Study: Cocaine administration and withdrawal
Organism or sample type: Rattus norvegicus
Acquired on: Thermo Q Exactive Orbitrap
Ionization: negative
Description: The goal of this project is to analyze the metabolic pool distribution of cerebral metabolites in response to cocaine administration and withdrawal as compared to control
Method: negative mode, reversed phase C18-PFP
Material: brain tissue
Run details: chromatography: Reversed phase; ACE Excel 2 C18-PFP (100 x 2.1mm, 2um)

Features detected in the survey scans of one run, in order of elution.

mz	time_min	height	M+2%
559.3	2.96	9.5e3	-
604.0	2.96	9.1e3	-
787.2	2.96	7.4e3	-
465.8	2.96	6.2e3	-
767.0	2.97	8.6e3	-
782.5	2.97	5.9e3	-
302.2	2.97	5.6e3	-
781.3	2.97	6.8e3	-
480.3	2.97	5.7e3	-
758.2	2.98	1.0e4	-
789.9	2.98	6.5e3	-
737.9	2.99	2.9e4	-
759.3	2.99	9.8e3	-
735.2	2.99	9.4e3	-
642.4	2.99	7.7e3	-
773.1	3.00	3.6e4	-
287.1	3.00	1.9e4	-
775.2	3.00	1.7e4	-
241.1	3.00	1.6e4	-
271.2	3.00	1.4e4	-
504.2	3.00	1.1e4	-
242.1	3.00	6.3e3	-
574.1	3.00	6.2e3	-
750.3	3.00	2.3e4	-
377.2	3.00	1.9e4	-
397.1	3.00	1.2e4	-
795.1	3.00	8.9e3	-
602.9	3.00	7.9e3	-
522.3	3.00	7.8e3	-
903.8	3.01	2.7e4	28
846.9	3.01	2.7e4	-
338.3	3.01	9.1e3	-
227.2	3.01	8.7e3	-
770.4	3.01	6.3e3	-
428.3	3.01	5.5e3	-
253.2	3.02	1.6e4	-
372.1	3.02	1.5e4	-
493.3	3.02	1.0e4	27
822.0	3.02	7.1e3	-
869.0	3.02	5.9e3	-
465.2	3.03	1.4e4	20
509.3	3.03	5.7e3	-
907.9	3.03	5.7e3	-
488.2	3.04	6.2e3	-
504.2	3.04	8.7e3	-
373.1	3.05	1.6e4	-
241.1	3.05	1.2e4	-
507.3	3.05	1.0e4	-
309.1	3.05	8.6e3	-
283.2	3.06	2.4e4	-
638.9	3.06	1.3e4	-
284.2	3.06	8.2e3	-
348.8	3.07	2.3e4	-
553.1	3.07	2.1e4	-
224.1	3.07	2.1e4	-
736.8	3.07	1.8e4	-
575.1	3.07	1.1e4	-
305.1	3.07	9.0e3	-
287.1	3.07	8.2e3	-
880.2	3.07	7.9e3	-
818.7	3.07	7.3e3	-
603.2	3.07	7.2e3	-
555.1	3.07	6.8e3	-
285.2	3.07	6.2e3	-
363.1	3.07	5.8e3	-
558.2	3.08	1.5e4	-
560.1	3.08	8.7e3	-
377.0	3.09	6.0e3	-
666.8	3.11	1.9e4	-
432.2	3.11	1.0e4	-
808.8	3.11	9.2e3	-
592.7	3.11	7.6e3	-
328.0	3.11	8.9e3	-
822.4	3.11	7.7e3	-
527.0	3.11	7.2e3	-
354.2	3.11	6.5e3	-
618.0	3.11	6.5e3	-
300.3	3.11	5.4e3	-
627.7	3.12	3.5e4	-
619.4	3.12	3.2e4	-
996.7	3.12	3.1e4	-
773.8	3.12	2.8e4	-
754.0	3.12	2.8e4	-
889.0	3.12	1.3e4	-
771.8	3.12	1.2e4	-
789.8	3.12	1.1e4	-
777.7	3.12	1.0e4	-
225.2	3.12	1.0e4	-
791.9	3.12	9.0e3	-
787.7	3.12	8.7e3	-
355.3	3.12	7.0e3	-
468.5	3.12	6.3e3	-
994.7	3.12	5.5e3	-
913.8	3.12	5.4e3	-
532.3	3.12	5.4e3	-
752.0	3.13	2.4e4	-
775.8	3.13	2.3e4	-
756.0	3.13	1.2e4	-
788.9	3.13	7.6e3	-
733.6	3.13	7.0e3	-
385.2	3.13	6.9e3	-
367.3	3.13	6.6e3	-
469.7	3.13	6.4e3	-
684.3	3.13	6.0e3	-
657.8	3.13	5.8e3	-
702.8	3.13	1.6e4	24
632.8	3.13	1.4e4	23
659.9	3.13	9.6e3	-
626.9	3.13	9.0e3	-
388.1	3.13	6.0e3	-
368.3	3.13	5.4e3	-
794.9	3.14	1.6e4	-
793.0	3.14	9.9e3	-
701.9	3.14	7.7e3	-
585.3	3.14	7.3e3	-
448.3	3.14	5.4e3	-
458.2	3.15	1.1e4	-
550.3	3.15	9.0e3	-
326.1	3.15	6.7e3	-
500.2	3.16	5.6e3	-
489.3	3.16	5.4e3	-
605.1	3.18	8.7e3	-
763.4	3.18	6.7e3	-
223.2	3.18	6.2e3	-
361.1	3.18	5.6e3	-
431.2	3.19	3.2e4	12
988.8	3.19	1.3e4	-
537.3	3.20	6.6e3	-
990.2	3.20	6.2e3	-
285.2	3.21	1.2e4	-
961.8	3.22	2.6e4	-
972.5	3.22	6.4e3	-
488.2	3.23	2.0e4	-
962.3	3.23	1.7e4	-
961.4	3.23	1.3e4	-
505.4	3.23	6.5e3	-
980.3	3.24	6.8e3	-
458.2	3.25	1.2e4	-
320.0	3.25	8.8e3	-
967.4	3.26	7.3e3	-
205.0	3.26	6.3e3	-
346.2	3.26	6.1e3	-
675.1	3.27	2.1e4	-
359.1	3.27	1.8e4	-
190.1	3.27	7.7e3	-
674.4	3.28	6.6e3	-
390.2	3.28	8.4e3	-
197.0	3.29	1.2e4	-
341.2	3.29	6.8e3	-
543.4	3.29	5.6e3	-
263.1	3.29	5.6e3	-
322.2	3.31	8.0e3	-
822.3	3.31	6.4e3	-
424.3	3.31	5.7e3	-
409.2	3.32	1.5e4	-
333.1	3.32	7.8e3	-
476.3	3.32	1.8e4	-
243.2	3.32	1.0e4	-
407.2	3.32	9.1e3	-
240.1	3.32	8.9e3	-
988.2	3.35	1.4e4	19
890.3	3.35	6.6e3	-
304.2	3.35	2.6e4	10
405.3	3.35	9.2e3	-
326.2	3.35	7.7e3	-
350.2	3.36	3.2e4	10
493.3	3.36	1.2e4	-
359.3	3.36	7.3e3	-
372.2	3.36	6.1e3	-
279.1	3.36	5.6e3	-
544.4	3.37	5.7e3	-
409.3	3.38	2.5e4	-
292.1	3.38	1.3e4	27
481.2	3.38	9.9e3	-
864.0	3.38	8.8e3	-
190.1	3.38	6.4e3	-
922.9	3.38	5.6e3	-
460.2	3.39	3.3e4	8
550.4	3.39	6.1e3	-
215.2	3.39	6.0e3	-
605.1	3.40	1.9e4	-
322.2	3.40	1.1e4	-
720.7	3.40	1.0e4	-
777.1	3.40	5.9e3	-
488.3	3.41	9.5e3	-
540.3	3.41	7.5e3	-
664.6	3.41	7.4e3	-
335.1	3.42	3.0e4	-
787.7	3.42	2.1e4	-
451.3	3.43	7.3e3	-
487.4	3.43	6.5e3	-
201.1	3.43	6.2e3	-
513.1	3.43	6.2e3	-
798.5	3.43	5.5e3	-
281.2	3.43	1.3e4	-
903.3	3.43	5.7e3	-
324.3	3.44	1.3e4	-
794.1	3.44	9.8e3	-
883.3	3.45	7.0e3	-
896.7	3.45	6.8e3	-
